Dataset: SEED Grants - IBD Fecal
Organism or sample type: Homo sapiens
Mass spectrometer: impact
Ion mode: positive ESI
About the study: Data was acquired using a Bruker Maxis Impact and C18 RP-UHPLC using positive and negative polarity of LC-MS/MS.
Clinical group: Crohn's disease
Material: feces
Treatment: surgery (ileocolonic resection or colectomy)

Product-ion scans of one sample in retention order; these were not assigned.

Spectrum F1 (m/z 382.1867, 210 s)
strong (>30%): 382.1872
medium (5-30%): 120.0805 161.0590 379.6819

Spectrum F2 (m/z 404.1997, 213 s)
strong (>30%): 404.2005
medium (5-30%): 233.0661 349.1790 401.1989 401.6850

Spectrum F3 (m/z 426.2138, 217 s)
strong (>30%): 426.2128
medium (5-30%): 349.1805 393.2159 423.2033 423.7018
weak (<5%): 183.0764 304.1438

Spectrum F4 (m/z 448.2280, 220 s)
strong (>30%): 448.2271
medium (5-30%): 120.0826 207.0469 445.2176 445.7279
weak (<5%): 347.1696

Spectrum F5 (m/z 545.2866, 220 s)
strong (>30%): 542.2764 542.7786 545.2846
medium (5-30%): 349.1770 543.2827 543.7799

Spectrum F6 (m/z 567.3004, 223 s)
strong (>30%): 564.2910 567.2973
medium (5-30%): 305.1552 564.7878 565.2897 565.7982
weak (<5%): 133.0836 136.0709 437.2382 542.2734 542.7720

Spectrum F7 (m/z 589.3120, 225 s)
strong (>30%): 586.3023 589.3106
medium (5-30%): 586.8036 587.3062
weak (<5%): 89.0592 133.0829 217.1057 349.1853 393.2105 437.2317 481.2646 559.0223 564.2998 564.7958

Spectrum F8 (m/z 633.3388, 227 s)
strong (>30%): 633.3395
medium (5-30%): 630.3304 630.8340
weak (<5%): 89.0587 481.2624 631.3335

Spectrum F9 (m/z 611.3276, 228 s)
strong (>30%): 611.3245
medium (5-30%): 608.3163 608.8160 609.3167
weak (<5%): 89.0601 120.0798 133.0838 155.0651 305.1438 331.1689 349.1840 393.2094 433.2002 437.2326 586.3051 609.8220

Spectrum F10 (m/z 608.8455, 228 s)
strong (>30%): 89.0596 133.0830 136.0699 243.1223 345.1846 437.2284 586.3032

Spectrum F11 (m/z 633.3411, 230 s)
strong (>30%): 633.3376
medium (5-30%): 630.3293 630.8292 631.3348
weak (<5%): 89.0591 133.0844 177.1106 261.1278 305.1527 344.1706 349.1808 375.2034 393.2042 437.2349 469.2482 481.2602 512.2349 608.3254 608.8228 631.8292

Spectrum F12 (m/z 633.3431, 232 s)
strong (>30%): 633.3367
medium (5-30%): 89.0597 133.0840 155.0677 177.1100 481.2578 630.3298 630.8339 631.3318
weak (<5%): 87.0464 111.0415 131.0689 137.0584 175.0927 217.0989 261.1280 437.2341 631.8397

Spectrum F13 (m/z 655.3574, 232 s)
strong (>30%): 655.3511
medium (5-30%): 652.3405 652.8441 653.3448
weak (<5%): 89.0595 133.0838 199.0941 261.1301 349.1770 437.2366 481.2617 630.3253 653.8451

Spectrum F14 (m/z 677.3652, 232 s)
strong (>30%): 677.3640
medium (5-30%): 133.0855 177.1105 674.3568 674.8509
weak (<5%): 89.0563 349.1783 437.2458 569.3242 675.3575 675.8528

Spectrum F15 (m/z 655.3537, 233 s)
strong (>30%): 655.3495
medium (5-30%): 652.3420 652.8438 653.3400
weak (<5%): 89.0589 111.0395 133.0849 134.0897 155.0701 177.1083 261.1313 331.1707 393.2150 437.2350 438.2338 481.2607 482.2612 525.2855 569.3069 630.3283 630.8209 653.8514

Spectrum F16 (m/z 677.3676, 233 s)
strong (>30%): 677.3646
medium (5-30%): 133.0833 674.3542 674.8567 675.3583
weak (<5%): 111.0432 155.0668 177.1095 261.1248 305.1532 349.1837 393.2112 419.2324 437.2333 481.2550 569.3125 675.8630

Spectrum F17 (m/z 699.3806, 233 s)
strong (>30%): 699.3768
medium (5-30%): 696.3658 696.8647 697.3696 697.8713
weak (<5%): 89.0594 133.0830 177.1101 437.2313 481.2635 525.2985 622.0235

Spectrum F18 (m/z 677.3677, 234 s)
strong (>30%): 677.3641
medium (5-30%): 674.3570 674.8582 675.3595
weak (<5%): 89.0584 133.0837 177.1098 287.1419 349.1792 393.2056 437.2325 481.2629 675.8616

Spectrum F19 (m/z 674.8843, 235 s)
strong (>30%): 89.0587 133.0840 177.1114 349.1846 393.2080 437.2308 481.2662
medium (5-30%): 113.0581 137.0574 243.1194 375.2005 525.2778 569.3125

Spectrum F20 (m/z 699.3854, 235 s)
strong (>30%): 696.3684 699.3772
medium (5-30%): 133.0842 696.8694 697.3716
weak (<5%): 89.0597 177.1098 269.1346 305.1520 349.1876 393.2048 437.2278 481.2661 697.8671

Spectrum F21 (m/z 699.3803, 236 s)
strong (>30%): 699.3784
medium (5-30%): 696.3677 696.8687 697.3738
weak (<5%): 89.0597 133.0843 177.1089 217.1002 261.1292 305.1509 349.1849 393.2094 419.2300 437.2340 481.2557 525.2836 613.3467 674.8596 697.8696

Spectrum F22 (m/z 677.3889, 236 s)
strong (>30%): 89.0596 133.0847 177.1095 674.3601 674.8537
medium (5-30%): 111.0456 113.0600 131.0697 137.0548 195.1221 199.0936 287.1469 525.2847 675.3521

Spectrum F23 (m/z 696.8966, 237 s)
strong (>30%): 89.0585 133.0822 437.2333
medium (5-30%): 177.1073 199.0922 221.1353 287.1467 349.1848 393.2128 481.2551 482.2937 525.2941 569.3011

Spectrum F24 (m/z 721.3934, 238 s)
strong (>30%): 721.3906
medium (5-30%): 133.0830 718.3829 718.8842 719.3831
weak (<5%): 89.0588 177.1122 261.1279 283.1660 305.1551 349.1806 393.2069 437.2341 481.2599 525.2847 569.3107 622.0279 719.8775

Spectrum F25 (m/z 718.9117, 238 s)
strong (>30%): 89.0585 133.0836 177.1122 305.1542 349.1786 375.2002 393.2113 394.2191 437.2384 481.2592 525.2893 569.3149
medium (5-30%): 129.0576 199.0921

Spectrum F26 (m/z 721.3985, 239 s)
strong (>30%): 721.3914
medium (5-30%): 89.0592 133.0838 718.3824 718.8813 719.3840
weak (<5%): 87.0417 111.0429 155.0664 157.0836 175.0901 177.1106 199.1020 349.1896 393.2079 419.2213 437.2289 481.2566 525.2889 719.8842

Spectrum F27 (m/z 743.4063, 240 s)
strong (>30%): 743.4045
medium (5-30%): 133.0831 740.3980 740.8992 741.4022
weak (<5%): 89.0586 177.1086 331.1841 349.1825 393.2043 437.2364 481.2553 507.2781 525.2861 526.2959 569.3218 741.9025

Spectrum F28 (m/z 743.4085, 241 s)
strong (>30%): 743.4056
medium (5-30%): 89.0597 133.0840 740.3953 740.8979 741.3986
weak (<5%): 111.0423 177.1115 221.1361 243.1240 305.1555 331.1685 349.1756 393.2052 419.2324 437.2289 481.2617 525.2855 569.3150 741.8749

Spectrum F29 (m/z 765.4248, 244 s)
strong (>30%): 133.0815 765.4199
medium (5-30%): 89.0598 120.0775 177.1079 481.2585 762.4116 762.9097 763.4163
weak (<5%): 134.0872

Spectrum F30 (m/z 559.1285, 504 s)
strong (>30%): 559.1315
medium (5-30%): 184.8895 356.0648 357.0662
weak (<5%): 224.0591
